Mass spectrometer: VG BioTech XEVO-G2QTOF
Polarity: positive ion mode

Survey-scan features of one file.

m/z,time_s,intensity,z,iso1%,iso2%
209.152,246,3.3e2,-,-,-
467.102,246,6.9e2,1,21,-
209.155,246,4.5e2,-,-,-
897.201,246,4.3e2,-,-,-
733.709,246,3.2e2,-,-,-
503.063,246,4.3e2,-,-,-
447.091,247,5.1e2,-,-,-
897.210,247,7.5e2,-,-,-
448.099,247,8.1e2,-,-,-
452.115,247,5.0e2,-,-,-
191.143,247,5.5e2,-,-,-
209.153,247,4.2e2,-,-,-
182.984,248,3.4e2,-,-,-
191.145,248,4.1e2,-,-,-
169.976,248,5.2e2,-,-,-
288.056,248,4.9e2,-,-,-
128.950,249,5.8e2,-,-,-
171.992,249,4.0e2,-,-,-
274.146,249,4.1e2,-,-,-
292.155,249,4.3e2,-,-,-
839.290,250,3.7e2,1,27,-
112.017,251,3.7e2,-,-,-
154.990,251,3.3e2,-,-,-
757.441,251,5.4e2,-,-,-
112.015,251,3.3e2,-,-,-
315.134,252,6.9e2,-,-,-
834.266,252,3.2e2,-,-,-
186.956,252,6.3e2,-,-,-
110.019,252,6.7e2,-,-,-
920.531,252,5.5e2,-,-,-
303.055,252,5.1e2,-,-,-
920.510,252,5.2e2,-,-,-
613.200,252,3.6e2,-,-,-
465.109,252,4.3e2,-,-,-
834.277,253,3.7e2,-,-,-
921.520,253,4.2e2,-,-,-
465.102,253,3.7e2,-,-,-
169.977,253,4.3e2,-,-,-
834.292,253,3.4e2,-,-,-
552.099,254,5.6e2,-,-,-
552.117,254,6.4e2,-,-,-
158.001,254,4.9e2,-,-,-
450.108,254,6.4e2,-,-,-
301.036,254,5.4e2,-,-,-
414.235,254,4.0e2,-,-,-
301.033,254,7.0e2,-,-,-
450.121,254,4.6e2,1,41,-
435.170,254,3.6e2,-,-,-
163.039,255,4.9e2,-,-,-
293.130,255,4.0e2,-,-,-
239.091,255,3.9e2,-,-,-
112.016,256,4.4e2,-,-,-
169.975,256,4.0e2,-,-,-
186.955,256,3.8e2,-,-,-
188.092,256,3.9e2,-,-,-
110.021,256,3.7e2,-,-,-
580.426,256,5.7e2,1,24,-
743.496,256,5.5e2,-,-,-
239.095,256,3.9e2,-,-,-
275.114,256,3.2e2,-,-,-
293.124,256,7.2e2,-,-,-
593.375,257,4.0e2,-,-,-
435.379,257,6.8e2,-,-,-
449.098,257,6.2e2,-,-,-
169.978,257,4.4e2,-,-,-
449.113,257,6.9e2,1,21,-
501.217,257,4.2e2,-,-,-
255.160,257,3.3e2,-,-,-
371.207,257,6.8e2,-,-,-
210.156,257,3.9e2,-,-,-
547.221,257,3.5e2,-,-,-
109.100,257,3.5e2,-,-,-
293.122,257,3.5e2,-,-,-
611.163,258,7.0e2,1,24,-
197.117,258,4.3e2,-,-,-
511.194,258,5.8e2,-,-,-
171.994,258,3.3e2,-,-,-
530.212,258,6.0e2,-,-,-
303.047,258,4.1e2,-,-,-
501.209,258,3.8e2,-,-,-
593.365,258,4.8e2,-,-,-
591.161,258,3.1e2,-,-,-
888.560,259,3.3e2,-,-,-
597.426,259,4.1e2,-,-,-
547.209,259,3.3e2,-,-,-
237.146,259,3.1e2,-,-,-
629.188,259,5.3e2,-,-,-
742.466,259,4.1e2,-,-,-
128.953,259,3.2e2,-,-,-
593.360,259,3.2e2,-,-,-
655.169,259,5.7e2,-,-,-
303.051,259,3.6e2,-,-,-
529.221,260,4.5e2,-,-,-
255.155,260,3.5e2,-,-,-
186.955,260,3.8e2,-,-,-
529.190,260,3.4e2,-,-,-
650.227,260,4.1e2,-,-,-
254.161,260,3.8e2,-,-,-
236.148,261,4.4e2,-,-,-
409.159,261,4.1e2,-,-,-
